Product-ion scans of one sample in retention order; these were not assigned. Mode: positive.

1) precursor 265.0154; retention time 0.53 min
strong (>30%): 200.9729 218.9834
medium (5-30%): 122.0714 172.9781 190.9885 241.9993
weak (<5%): 223.9886

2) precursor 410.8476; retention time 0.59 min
strong (>30%): 155.0188 245.0504 305.0710
medium (5-30%): 143.0192 161.0292 173.0295 185.0297 249.0461 263.0613 275.0613 291.0574

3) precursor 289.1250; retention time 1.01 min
strong (>30%): 289.1251
medium (5-30%): 90.9771 219.8977 220.9337 237.9080
weak (<5%): 84.9602 136.9910 143.8815 155.0020 180.9804 186.0214 186.1680 220.9137 242.7389 247.8923 255.9177 265.9024

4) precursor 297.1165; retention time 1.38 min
strong (>30%): 297.1156
medium (5-30%): 84.9603 158.9277 186.9228 204.9321 214.9176 232.9277 235.1158 249.0940 250.9384 267.1048 279.1047
weak (<5%): 176.9375 208.0946 209.0999 217.1048 233.0780 247.0801 255.9438 266.1024

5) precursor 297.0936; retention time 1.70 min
strong (>30%): 214.9175 232.9278 297.0930
medium (5-30%): 84.9604 158.9279 186.9225 204.9330 205.0474 219.0629 237.0731 247.0575 250.9385 265.0680 279.0837
weak (<5%): 176.9387

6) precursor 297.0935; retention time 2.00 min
strong (>30%): 232.9277 297.0932
medium (5-30%): 84.9601 158.9277 186.9223 204.9336 205.0475 214.9175 219.0622 237.0727 250.9389 251.0882
weak (<5%): 176.9381 255.9438

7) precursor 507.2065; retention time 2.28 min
strong (>30%): 507.2045
medium (5-30%): 247.0571 265.0674 345.1534
weak (<5%): 75.9970 82.9614 102.8563 111.0234 112.8908 112.9539 165.9115

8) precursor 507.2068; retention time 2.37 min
strong (>30%): 247.0575 507.2043
medium (5-30%): 215.0312 265.0677
weak (<5%): 87.9907 247.0331 247.0810 336.8876 345.1534

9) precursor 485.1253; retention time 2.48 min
strong (>30%): 485.1241
medium (5-30%): 145.1227 185.0422 190.8889 213.9023 283.1214 323.0746 339.0681 353.0857
weak (<5%): 183.1743 314.7952

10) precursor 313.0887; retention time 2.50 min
strong (>30%): 235.0574 281.0625 313.0886
medium (5-30%): 84.9604 174.9009 207.0637 224.0927 238.1078 248.8997 263.0530 295.0772
weak (<5%): 175.0367 249.0734

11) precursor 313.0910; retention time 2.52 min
strong (>30%): 235.0575 281.0622 313.0893
medium (5-30%): 174.9002 175.0367 207.0628 248.8997 263.0529 295.0780
weak (<5%): 192.9109

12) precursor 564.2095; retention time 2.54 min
strong (>30%): 132.0114 217.1222 348.1260
medium (5-30%): 86.0064 189.1277 199.1119

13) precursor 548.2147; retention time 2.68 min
strong (>30%): 201.1272 350.1418
medium (5-30%): 86.0063 132.0114 219.1379 229.1223 243.0844 512.1959
weak (<5%): 85.0290 230.1254

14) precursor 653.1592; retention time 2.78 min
strong (>30%): 219.0178 261.0279 279.0379 321.0483
medium (5-30%): 98.9756 124.9908 158.9963 170.9966 185.0120 194.9963 201.0069 223.0284 237.0274 265.0387 275.0222 363.0600 385.0802 469.0999 479.0900 487.1100 511.1094 607.1545

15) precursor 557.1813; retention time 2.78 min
strong (>30%): 247.0574 265.0679 283.0785 297.0940
medium (5-30%): 177.0550 209.0805 210.0840
weak (<5%): 163.0367 178.0577 195.0653

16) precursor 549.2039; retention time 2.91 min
strong (>30%): 290.0995 308.1100
medium (5-30%): 242.0788 246.0736 264.0839 272.0894
weak (<5%): 214.0482

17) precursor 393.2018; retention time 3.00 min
strong (>30%): 208.0966 393.2019
medium (5-30%): 190.0863 249.1485
weak (<5%): 90.0557 158.0602 347.1960

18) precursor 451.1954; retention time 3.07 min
strong (>30%): 451.1964
medium (5-30%): 190.0858 222.1123 316.0494 334.0591 392.0667
weak (<5%): 82.1079 84.0448 90.1082 158.9962 170.0127 208.0971 270.0450 272.0600 288.0525 290.1000 308.0434 330.0628 336.8312 348.0757

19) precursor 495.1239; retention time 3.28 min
strong (>30%): 225.0496
medium (5-30%): 167.0442 193.0235 211.1116 255.0237 269.0392

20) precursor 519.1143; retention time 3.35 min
strong (>30%): 217.0170 233.0118 235.0276 247.0273 253.0379 265.0381 393.0642
medium (5-30%): 191.0698 205.0171 215.0008 223.0272 251.0225 288.0544 293.0329 381.0645 391.0495 411.0751 469.1113 487.1208
weak (<5%): 187.0066 311.0446

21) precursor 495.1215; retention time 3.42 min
strong (>30%): 225.0496
medium (5-30%): 167.0443 193.0231 255.0231 269.0392 451.1935

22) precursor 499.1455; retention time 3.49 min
strong (>30%): 273.0706
medium (5-30%): 169.0236 211.0341 241.0443 255.0599 455.1506 499.1418
weak (<5%): 243.0602

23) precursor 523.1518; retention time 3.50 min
strong (>30%): 251.0264 255.0600 273.0706 283.0526
medium (5-30%): 169.0234 211.0339 241.0444 243.0603 523.1497
weak (<5%): 505.1421

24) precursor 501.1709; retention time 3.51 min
strong (>30%): 273.0706
medium (5-30%): 169.0231 211.0339 241.0444 255.0600 277.0677

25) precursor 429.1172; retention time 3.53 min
strong (>30%): 173.0232 193.0496 205.0494
medium (5-30%): 145.0290 161.0233 177.0550 187.0397 189.0554 191.0345 191.0704 206.0580 207.0644 219.0657 291.0664 309.0755 319.0609 337.0695 347.0558 351.0873 361.0720 365.0655 379.0806

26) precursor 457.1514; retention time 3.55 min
strong (>30%): 199.0365 231.0625
medium (5-30%): 149.0596 177.0545 191.0701 202.0598 203.0679 213.0524 439.1349 457.1466
weak (<5%): 231.0395 248.0661

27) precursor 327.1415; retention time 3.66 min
strong (>30%): 174.9900 263.0424 327.1412
medium (5-30%): 156.9794 158.9954 170.9948 177.0056 189.0060 245.0312 281.0544 286.0581
weak (<5%): 173.0111 199.0266 215.0571 216.9997 227.0207 245.0699

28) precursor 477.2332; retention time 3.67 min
strong (>30%): 175.0388 193.0496 207.0652 271.0356 477.2299
medium (5-30%): 91.0548 147.0442 165.0551 177.0546 195.0653 225.0500 229.1222 253.0830 289.0475 301.0709
weak (<5%): 194.0528 199.1108 201.0568 201.1279 269.0398 470.7731

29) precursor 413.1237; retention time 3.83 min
strong (>30%): 161.0233 173.0233 189.0546 191.0335 191.0701 192.0418 193.0493 205.0493 223.0598
medium (5-30%): 159.0440 175.0386 203.0699 206.0571 207.0648 247.0759 275.0689 293.0811 303.0632 321.0772 335.0911 363.0854 381.0959

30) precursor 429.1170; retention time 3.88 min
strong (>30%): 161.0232 173.0234 189.0546 193.0494 205.0493 291.0644 319.0600 379.0795
medium (5-30%): 159.0438 175.0389 177.0543 191.0701 207.0643 219.0634 221.0443 263.0703 333.0743 337.0694 347.0543 351.0861 397.0884 429.1229

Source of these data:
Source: Stachytarpheta cayennensis
Instrument: Q Exactive
Extract: methanol-water (4:1)
Latitude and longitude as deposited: 21.64 N, 158.06 W
Material: plant
Method: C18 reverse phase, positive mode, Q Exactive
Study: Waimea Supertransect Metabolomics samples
